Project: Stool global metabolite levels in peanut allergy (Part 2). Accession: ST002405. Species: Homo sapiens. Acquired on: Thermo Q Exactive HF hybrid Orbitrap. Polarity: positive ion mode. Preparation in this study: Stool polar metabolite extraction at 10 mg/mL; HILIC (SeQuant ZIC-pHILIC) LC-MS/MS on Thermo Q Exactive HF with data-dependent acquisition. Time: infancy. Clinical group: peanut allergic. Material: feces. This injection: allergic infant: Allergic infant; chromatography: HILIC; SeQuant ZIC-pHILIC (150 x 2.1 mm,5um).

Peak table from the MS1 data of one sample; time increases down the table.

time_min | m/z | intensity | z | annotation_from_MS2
3.21 | 187.144 | 8.4e5 | - |
3.23 | 229.143 | 4.2e6 | 1 |
3.23 | 246.170 | 3.5e6 | 1 | C12H24NO4+
3.23 | 348.275 | 7.8e5 | 1 |
3.23 | 589.303 | 7.8e5 | 1 |
3.27 | 389.163 | 6.3e6 | 1 |
3.29 | 213.160 | 5.2e7 | 1 | C11H21N2O2+
3.29 | 171.149 | 4.3e7 | 1 |
3.29 | 210.113 | 1.8e7 | 1 | C11H16NO3+
3.29 | 193.086 | 4.7e6 | 1 |
3.29 | 133.065 | 9.3e5 | - | C9H9O+
3.32 | 175.090 | 2.2e6 | 1 |
3.32 | 476.305 | 7.3e5 | 1 |
3.32 | 215.096 | 6.7e5 | - |
3.35 | 146.118 | 2.1e6 | 1 | C7H16NO2+
3.35 | 476.308 | 9.5e5 | 1 |
3.37 | 221.074 | 1.1e7 | 1 | 2-(4-Morpholinyl)benzothiazole, C11H12N2OS [M+H]+
3.37 | 202.144 | 2.0e6 | 1 | C10H20NO3+
3.37 | 468.367 | 7.5e5 | 1 |
3.37 | 468.370 | 7.3e5 | 1 |
3.41 | 179.064 | 2.8e6 | 1 |
3.41 | 432.280 | 2.5e6 | 1 |
3.44 | 593.333 | 3.7e7 | 1 |
3.44 | 388.254 | 4.8e6 | 1 | C16H34O9 [M+NH4]+
3.44 | 234.134 | 4.4e6 | 1 |
3.44 | 140.107 | 1.0e6 | - | C8H14NO+
3.44 | 485.116 | 8.0e5 | - |
3.47 | 591.318 | 5.5e7 | 1 |
3.47 | 245.186 | 9.0e6 | 1 |
3.47 | 344.228 | 4.1e6 | 1 | C14H30O8 [M+NH4]+
3.47 | 159.113 | 2.6e6 | - | C7H15N2O2+
3.47 | 157.134 | 2.6e6 | - | C8H17N2O+
3.47 | 156.139 | 1.7e6 | - |
3.47 | 222.113 | 1.3e6 | 1 |
3.50 | 226.108 | 6.1e6 | 1 | C11H16NO4+
3.50 | 209.081 | 1.2e6 | - | C11H13O4+
3.50 | 490.283 | 1.2e6 | 1 |
3.53 | 424.306 | 1.8e7 | 1 |
3.53 | 300.202 | 4.7e6 | 1 | C12H26O7 [M+NH4]+
3.53 | 184.061 | 4.4e6 | 1 |
